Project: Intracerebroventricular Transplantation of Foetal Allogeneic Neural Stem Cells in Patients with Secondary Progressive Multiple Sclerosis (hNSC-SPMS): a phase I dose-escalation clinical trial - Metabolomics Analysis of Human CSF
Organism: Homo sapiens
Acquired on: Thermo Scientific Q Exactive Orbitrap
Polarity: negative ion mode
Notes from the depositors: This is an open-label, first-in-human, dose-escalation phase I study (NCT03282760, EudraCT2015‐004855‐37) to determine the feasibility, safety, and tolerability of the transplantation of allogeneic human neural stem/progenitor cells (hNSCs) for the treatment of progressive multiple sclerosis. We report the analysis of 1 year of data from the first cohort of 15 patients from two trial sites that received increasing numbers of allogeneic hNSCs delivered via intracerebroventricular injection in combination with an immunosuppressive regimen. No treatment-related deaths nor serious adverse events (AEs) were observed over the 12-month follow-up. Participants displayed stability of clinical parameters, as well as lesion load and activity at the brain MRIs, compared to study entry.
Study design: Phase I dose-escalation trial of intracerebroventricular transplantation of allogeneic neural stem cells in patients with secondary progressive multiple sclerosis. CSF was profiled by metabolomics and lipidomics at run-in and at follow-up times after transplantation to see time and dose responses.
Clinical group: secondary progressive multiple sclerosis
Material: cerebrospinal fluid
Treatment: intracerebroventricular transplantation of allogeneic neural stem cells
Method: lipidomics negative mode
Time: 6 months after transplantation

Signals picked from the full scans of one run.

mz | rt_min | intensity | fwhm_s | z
191.1181 | 1.28 | 1.4e4 | 7 | -
128.0339 | 1.28 | 1.0e4 | 6 | -
150.0549 | 1.29 | 1.9e4 | 8 | -
178.0866 | 1.29 | 1.3e4 | 9 | -
162.0186 | 1.29 | 9.0e3 | 3 | -
181.0611 | 1.29 | 7.7e3 | 3 | -
148.0757 | 1.29 | 4.9e4 | 40 | -
156.1020 | 1.29 | 1.7e4 | 33 | -
499.0900 | 1.29 | 1.6e4 | 10 | -
194.0815 | 1.29 | 1.5e4 | 9 | -
201.1029 | 1.29 | 1.1e4 | 2 | -
158.0351 | 1.29 | 1.1e4 | 6 | -
297.2438 | 1.30 | 2.4e4 | 4 | -
238.9562 | 1.30 | 2.1e4 | 3 | -
524.1353 | 1.30 | 1.4e4 | 10 | -
242.1757 | 1.30 | 4.5e4 | 78 | -
227.1651 | 1.30 | 2.6e4 | 61 | -
267.1355 | 1.30 | 1.9e4 | 7 | -
282.9947 | 1.30 | 1.5e4 | 3 | -
169.0859 | 1.30 | 1.1e4 | 2 | -
137.0708 | 1.31 | 1.2e5 | 3 | -
150.0661 | 1.31 | 1.0e5 | 2 | 1
238.6722 | 1.31 | 9.0e4 | 4 | -
149.0708 | 1.31 | 8.9e4 | 3 | -
195.1134 | 1.31 | 7.3e4 | 114 | -
143.0450 | 1.31 | 6.5e4 | 3 | -
223.6770 | 1.31 | 4.9e4 | 3 | -
197.1290 | 1.31 | 4.8e4 | 84 | -
224.6717 | 1.31 | 2.9e4 | 4 | -
143.1067 | 1.31 | 2.8e4 | 54 | -
141.0658 | 1.31 | 2.8e4 | 59 | -
206.1290 | 1.31 | 2.3e4 | 5 | -
174.1127 | 1.31 | 2.2e4 | 61 | -
225.1599 | 1.31 | 2.1e4 | 11 | -
190.9853 | 1.31 | 1.8e4 | 13 | -
255.1717 | 1.31 | 1.7e4 | 7 | -
185.1285 | 1.31 | 1.4e4 | 5 | -
145.0970 | 1.31 | 1.2e4 | 4 | -
151.0600 | 1.31 | 1.1e4 | 4 | -
131.0351 | 1.31 | 8.7e3 | 3 | -
163.0867 | 1.32 | 8.4e4 | 65 | -
201.0612 | 1.32 | 2.9e4 | 12 | -
235.1447 | 1.32 | 2.8e4 | 60 | -
281.1873 | 1.32 | 1.7e4 | 8 | -
189.1239 | 1.32 | 1.6e4 | 5 | -
195.0772 | 1.32 | 1.6e4 | 11 | -
178.0612 | 1.32 | 1.5e4 | 12 | -
448.1374 | 1.32 | 1.5e4 | 3 | -
134.0711 | 1.32 | 1.2e4 | 13 | -
160.0507 | 1.32 | 8.5e3 | 2 | -
183.1020 | 1.33 | 1.7e4 | 6 | -
145.0507 | 1.33 | 1.4e4 | 3 | -
154.1056 | 1.33 | 9.4e3 | 5 | -
146.9648 | 1.33 | 6.4e4 | 2 | -
233.1291 | 1.33 | 2.2e4 | 17 | -
196.0972 | 1.33 | 1.9e4 | 8 | -
209.0669 | 1.33 | 1.7e4 | 7 | -
172.0872 | 1.33 | 1.1e4 | 3 | -
447.1341 | 1.34 | 7.0e4 | 5 | -
222.3180 | 1.34 | 2.6e4 | 6 | -
192.1019 | 1.34 | 1.8e4 | 11 | -
218.9986 | 1.34 | 1.5e4 | 6 | -
187.0090 | 1.35 | 9.2e4 | 97 | -
153.1022 | 1.35 | 8.6e4 | 4 | -
167.0816 | 1.35 | 5.9e4 | 7 | -
155.0815 | 1.35 | 3.9e4 | 82 | -
210.1128 | 1.35 | 2.1e4 | 25 | -
167.0896 | 1.35 | 1.9e4 | 9 | -
263.1401 | 1.35 | 1.7e4 | 2 | -
178.0866 | 1.35 | 1.3e4 | 5 | -
150.0662 | 1.35 | 1.1e5 | 6 | -
181.0975 | 1.35 | 8.1e4 | 129 | -
146.9648 | 1.35 | 6.9e4 | 12 | -
171.1130 | 1.35 | 3.8e4 | 20 | -
174.9916 | 1.35 | 3.7e4 | 75 | -
239.1401 | 1.35 | 3.7e4 | 18 | -
255.0546 | 1.35 | 3.2e4 | 6 | -
499.0903 | 1.35 | 2.0e4 | 6 | -
316.0575 | 1.35 | 1.8e4 | 7 | -
126.9999 | 1.35 | 1.5e4 | 9 | -
267.1356 | 1.35 | 1.5e4 | 3 | -
170.0926 | 1.35 | 1.4e4 | 14 | -
138.0741 | 1.35 | 1.4e4 | 11 | -
381.0086 | 1.35 | 1.3e4 | 3 | -
135.0439 | 1.35 | 1.3e4 | 14 | -
137.0343 | 1.35 | 9.1e3 | 6 | -
223.1327 | 1.36 | 2.3e4 | 12 | -
154.0498 | 1.36 | 2.1e4 | 25 | -
136.0755 | 1.36 | 1.4e4 | 7 | -
184.0094 | 1.36 | 1.4e4 | 11 | -
398.9441 | 1.36 | 1.4e4 | 4 | -
129.0544 | 1.36 | 1.1e4 | 8 | -
158.9744 | 1.37 | 8.8e4 | 28 | -
143.0451 | 1.37 | 5.4e4 | 3 | -
594.1227 | 1.37 | 2.8e4 | 21 | -
185.0923 | 1.37 | 2.7e4 | 14 | -
224.1281 | 1.37 | 2.3e4 | 7 | -
229.1096 | 1.37 | 1.8e4 | 5 | -
355.0005 | 1.37 | 1.8e4 | 4 | -
223.1086 | 1.37 | 1.7e4 | 3 | -
244.9980 | 1.37 | 1.7e4 | 4 | -
322.1774 | 1.37 | 1.7e4 | 4 | -
176.9800 | 1.37 | 1.4e4 | 6 | -
188.0094 | 1.37 | 1.4e4 | 14 | -
173.0922 | 1.37 | 1.3e4 | 15 | -
136.0392 | 1.37 | 9.4e3 | 7 | -
377.0581 | 1.38 | 5.2e4 | 6 | -
238.9899 | 1.38 | 1.6e4 | 4 | -
160.0870 | 1.38 | 1.1e4 | 4 | -
149.0708 | 1.38 | 7.7e4 | 3 | -
213.1237 | 1.38 | 1.9e4 | 4 | -
341.2078 | 1.38 | 1.9e4 | 8 | -
157.0608 | 1.38 | 1.8e4 | 7 | -
377.9850 | 1.38 | 1.6e4 | 15 | -
146.0234 | 1.38 | 1.4e4 | 8 | -
126.9036 | 1.38 | 1.2e4 | 7 | -
226.9868 | 1.39 | 8.8e4 | 7 | -
153.1021 | 1.39 | 7.7e4 | 4 | -
182.1008 | 1.39 | 1.4e4 | 15 | -
157.1224 | 1.40 | 6.6e4 | 6 | -
201.0617 | 1.40 | 3.8e4 | 3 | -
257.1509 | 1.40 | 1.6e4 | 3 | -
200.0819 | 1.40 | 1.4e4 | 2 | -
332.0525 | 1.40 | 4.0e4 | 5 | -
266.1504 | 1.40 | 2.1e4 | 6 | -
169.0860 | 1.40 | 1.8e4 | 5 | -
159.0553 | 1.40 | 1.3e4 | 11 | -
171.0190 | 1.40 | 1.0e4 | 7 | -
255.1961 | 1.41 | 2.7e4 | 26 | -
351.0344 | 1.41 | 2.2e4 | 2 | -
595.1219 | 1.41 | 2.0e4 | 3 | -
466.1107 | 1.41 | 1.7e4 | 2 | -
179.0927 | 1.42 | 2.0e4 | 2 | -
160.9344 | 1.42 | 1.7e4 | 14 | -
242.1395 | 1.42 | 2.0e4 | 3 | -
179.9041 | 1.42 | 1.4e4 | 4 | -
522.0837 | 1.42 | 1.4e4 | 2 | -
182.1175 | 1.42 | 1.4e4 | 2 | -
143.0702 | 1.43 | 2.4e4 | 62 | -
144.0653 | 1.43 | 2.0e4 | 11 | -
158.9744 | 1.43 | 1.2e5 | 3 | -
150.9876 | 1.43 | 5.1e4 | 7 | -
459.2026 | 1.43 | 4.8e4 | 6 | 1
300.0440 | 1.43 | 3.7e4 | 10 | -
236.9770 | 1.44 | 4.6e4 | 48 | -
365.0313 | 1.44 | 2.5e4 | 4 | -
183.0766 | 1.44 | 2.4e4 | 7 | -
223.6772 | 1.45 | 9.4e4 | 8 | -
164.0819 | 1.45 | 9.2e4 | 10 | -
149.0708 | 1.45 | 8.5e4 | 6 | -
143.0450 | 1.45 | 7.1e4 | 8 | -
185.1540 | 1.45 | 6.4e4 | 129 | -
212.1286 | 1.45 | 6.0e4 | 5 | -
174.0662 | 1.45 | 5.5e4 | 4 | -
182.0815 | 1.45 | 5.5e4 | 62 | -
395.2440 | 1.45 | 5.3e4 | 4 | -
168.1020 | 1.45 | 5.2e4 | 71 | -
180.1020 | 1.45 | 4.5e4 | 9 | -
224.1402 | 1.45 | 4.4e4 | 9 | -
173.0709 | 1.45 | 3.2e4 | 9 | -
344.0387 | 1.45 | 2.6e4 | 54 | -
168.0657 | 1.45 | 2.6e4 | 7 | -
127.0499 | 1.45 | 2.3e4 | 6 | -
335.5698 | 1.46 | 1.1e5 | 6 | -
206.9961 | 1.46 | 1.0e5 | 3 | -
261.0417 | 1.46 | 9.5e4 | 6 | -
151.0051 | 1.46 | 5.7e4 | 4 | -
192.9806 | 1.46 | 4.8e4 | 5 | -
222.3183 | 1.46 | 4.7e4 | 4 | -
403.0534 | 1.46 | 3.3e4 | 7 | -
374.9916 | 1.46 | 2.3e4 | 4 | -
422.8496 | 1.46 | 2.3e4 | 5 | -
174.9536 | 1.46 | 2.1e4 | 10 | -
171.0768 | 1.46 | 1.7e4 | 8 | -
283.0856 | 1.46 | 1.1e5 | 8 | -
221.0485 | 1.46 | 7.5e4 | 7 | -
355.9984 | 1.46 | 6.0e4 | 6 | -
205.0973 | 1.46 | 4.2e4 | 11 | -
497.1673 | 1.46 | 3.9e4 | 6 | -
225.7567 | 1.46 | 3.8e4 | 5 | -
382.0720 | 1.46 | 2.2e4 | 8 | -
152.9670 | 1.46 | 1.6e4 | 5 | -
242.0385 | 1.48 | 6.6e4 | 6 | -
224.6720 | 1.48 | 4.9e4 | 8 | -
150.0115 | 1.48 | 3.8e4 | 8 | -
430.6850 | 1.48 | 2.9e4 | 7 | -
168.0018 | 1.48 | 1.9e4 | 15 | -
218.0060 | 1.48 | 1.0e5 | 94 | -
243.0354 | 1.48 | 7.1e4 | 4 | -
157.0346 | 1.48 | 5.6e4 | 54 | -
157.0860 | 1.48 | 3.9e4 | 120 | -
185.0923 | 1.48 | 2.5e4 | 6 | -
221.1291 | 1.49 | 4.7e4 | 121 | -
171.1018 | 1.49 | 4.0e4 | 108 | -
355.0004 | 1.49 | 2.9e4 | 8 | -
499.0907 | 1.49 | 2.3e4 | 4 | -
197.0927 | 1.50 | 4.1e4 | 38 | -
446.0846 | 1.50 | 3.3e4 | 11 | -
209.0672 | 1.50 | 3.0e4 | 7 | -
192.0768 | 1.50 | 2.5e4 | 5 | -
